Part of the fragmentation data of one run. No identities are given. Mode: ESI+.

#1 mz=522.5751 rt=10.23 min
(184.0795,84)
(241.1971,5)
(395.1401,7)
(425.2557,18)
(433.1937,5)
(503.1748,10)
(504.2730,100)
(505.2856,41)
(506.2643,15)
(507.2131,5)

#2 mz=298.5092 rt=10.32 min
(158.2080,74)
(159.1941,31)
(179.1650,13)
(180.0512,31)
(245.1563,38)
(253.1528,14)
(263.2301,70)
(279.1894,55)
(280.1093,100)
(281.0193,40)

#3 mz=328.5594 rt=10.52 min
(184.2032,100)
(185.1866,12)
(188.1543,5)
(310.3302,22)
(311.3250,5)

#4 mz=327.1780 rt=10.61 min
(184.1691,19)
(186.2007,100)

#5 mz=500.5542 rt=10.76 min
(236.1185,5)
(359.1162,4)
(481.2715,7)
(482.3464,100)
(483.3406,32)
(484.3235,7)
(485.2204,16)

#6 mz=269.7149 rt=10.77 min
(101.0993,30)
(102.1079,36)
(125.1024,3)
(158.1481,100)
(214.1921,31)

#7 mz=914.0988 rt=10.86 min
(477.2412,100)

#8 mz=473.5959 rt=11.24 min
(245.1504,36)
(246.1187,6)
(291.1353,27)
(427.2769,52)
(428.2768,19)
(440.2166,100)
(441.2177,70)
(442.2681,18)
(455.2307,14)
(456.1953,5)

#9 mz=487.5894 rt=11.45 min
(275.1101,61)
(305.1024,79)
(375.1966,58)
(401.2377,83)
(429.2665,56)
(443.2650,62)
(467.2807,99)
(468.2950,100)
(469.1638,87)
(476.3974,56)

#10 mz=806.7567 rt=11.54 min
(266.0648,5)
(384.1748,60)
(385.1852,17)
(386.1971,6)
(402.2203,5)
(545.2253,31)
(546.1650,17)
(645.2361,100)
(646.2117,63)
(647.2638,13)

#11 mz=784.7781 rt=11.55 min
(234.0852,11)
(244.1325,73)
(262.1165,100)
(263.1620,14)
(362.1273,16)
(495.2293,10)
(523.1697,28)
(541.1682,18)
(623.2124,9)
(756.2871,8)

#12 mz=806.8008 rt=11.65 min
(266.0518,4)
(384.1501,50)
(385.1476,23)
(402.1506,6)
(545.2207,22)
(546.1956,12)
(547.2203,4)
(645.2365,100)
(646.2164,54)
(647.2004,15)

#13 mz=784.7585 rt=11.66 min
(234.0111,11)
(244.1183,67)
(245.0998,7)
(262.0869,100)
(263.1767,10)
(362.1313,14)
(523.1747,24)
(541.1403,15)
(623.2856,7)
(756.2980,11)

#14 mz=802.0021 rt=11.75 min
(784.3400,100)
(785.2893,34)

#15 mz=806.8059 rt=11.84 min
(266.0822,4)
(384.1665,55)
(385.1455,18)
(402.1985,4)
(545.2310,27)
(546.2069,15)
(547.1376,3)
(645.2563,100)
(646.2220,57)
(647.2223,14)

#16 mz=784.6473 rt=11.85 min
(234.0992,11)
(244.1027,62)
(262.0932,100)
(263.1134,10)
(362.1825,12)
(495.1535,8)
(523.1604,32)
(541.1127,26)
(623.1981,11)
(756.1857,10)

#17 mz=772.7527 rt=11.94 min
(350.1890,21)
(384.1600,49)
(385.1618,17)
(435.2496,13)
(511.2641,19)
(512.2131,12)
(611.2590,100)
(612.2263,40)
(645.2344,47)
(646.2230,25)

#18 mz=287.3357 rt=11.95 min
(135.1339,10)
(161.1323,19)
(163.1680,11)
(175.1275,45)
(189.1553,14)
(203.1352,26)
(213.1561,11)
(231.1755,9)
(269.1992,100)
(270.2079,17)

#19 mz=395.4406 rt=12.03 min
(241.1361,9)
(251.1395,29)
(269.2077,40)
(293.2302,32)
(307.2346,17)
(311.1970,100)
(312.1977,22)
(325.2381,16)
(377.2994,86)
(378.2603,21)

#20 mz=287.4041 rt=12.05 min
(123.1502,12)
(135.1125,8)
(161.1379,21)
(175.1119,41)
(189.1272,12)
(203.1617,23)
(213.1949,15)
(231.1405,9)
(269.1799,100)
(270.2136,15)

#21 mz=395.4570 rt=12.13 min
(251.1636,25)
(269.1307,38)
(271.2038,16)
(293.2166,31)
(307.2023,12)
(311.2129,100)
(312.1747,11)
(325.1890,19)
(377.2662,69)
(378.3018,13)

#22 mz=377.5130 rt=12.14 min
(157.1193,86)
(159.1363,100)
(171.1200,96)
(185.1097,22)
(197.1128,34)
(211.1611,27)
(251.1212,48)
(253.1839,55)
(293.2242,51)
(307.2028,30)

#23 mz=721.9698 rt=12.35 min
(313.2173,100)
(319.0531,23)
(341.3560,23)
(393.2201,23)
(397.2206,41)
(557.7399,28)
(628.3159,38)
(629.3786,31)
(646.2318,24)
(702.3636,43)

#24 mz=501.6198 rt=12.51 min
(277.0381,20)
(281.1600,17)
(299.1377,100)
(300.1032,16)
(365.3410,20)
(407.3388,49)
(425.2709,22)
(457.1827,24)
(483.1291,22)
(484.2462,31)

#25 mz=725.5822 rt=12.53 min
(417.2559,10)
(435.2833,100)
(436.2914,31)
(453.2567,69)
(454.2651,18)
(695.2562,13)
(706.6534,7)
(707.0500,18)
(707.4072,18)
(708.1444,6)

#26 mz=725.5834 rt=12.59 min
(417.2729,9)
(435.3068,100)
(436.3004,25)
(453.2898,58)
(454.2605,16)
(695.2526,14)
(706.1135,6)
(706.4688,9)
(707.2710,25)
(708.1783,7)

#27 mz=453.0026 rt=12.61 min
(184.2156,5)
(312.3630,100)
(313.3735,27)
(435.2566,5)

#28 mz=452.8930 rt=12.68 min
(184.1944,5)
(310.3235,12)
(311.2632,4)
(312.3657,100)
(313.3594,24)
(399.2886,4)
(405.2381,6)
(417.3138,7)
(435.2491,20)
(436.2865,8)

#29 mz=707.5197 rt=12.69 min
(377.1331,9)
(399.2898,18)
(417.2874,51)
(418.2763,17)
(435.2690,96)
(436.2778,28)
(453.2839,25)
(688.7045,12)
(689.3606,100)
(690.3411,35)

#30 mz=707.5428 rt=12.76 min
(377.3019,8)
(399.3048,13)
(405.2724,11)
(417.2730,52)
(418.3393,13)
(435.2791,87)
(436.2877,23)
(453.2722,24)
(689.3605,100)
(690.3561,31)

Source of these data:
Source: Fungi
Mass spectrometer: amaZon X
Preparation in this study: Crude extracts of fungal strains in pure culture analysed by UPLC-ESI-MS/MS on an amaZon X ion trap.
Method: UPLC-ESI-MS/MS, amaZon X
Material: crude extract of pure fungal culture
Setting: root endosphere isolate
Title: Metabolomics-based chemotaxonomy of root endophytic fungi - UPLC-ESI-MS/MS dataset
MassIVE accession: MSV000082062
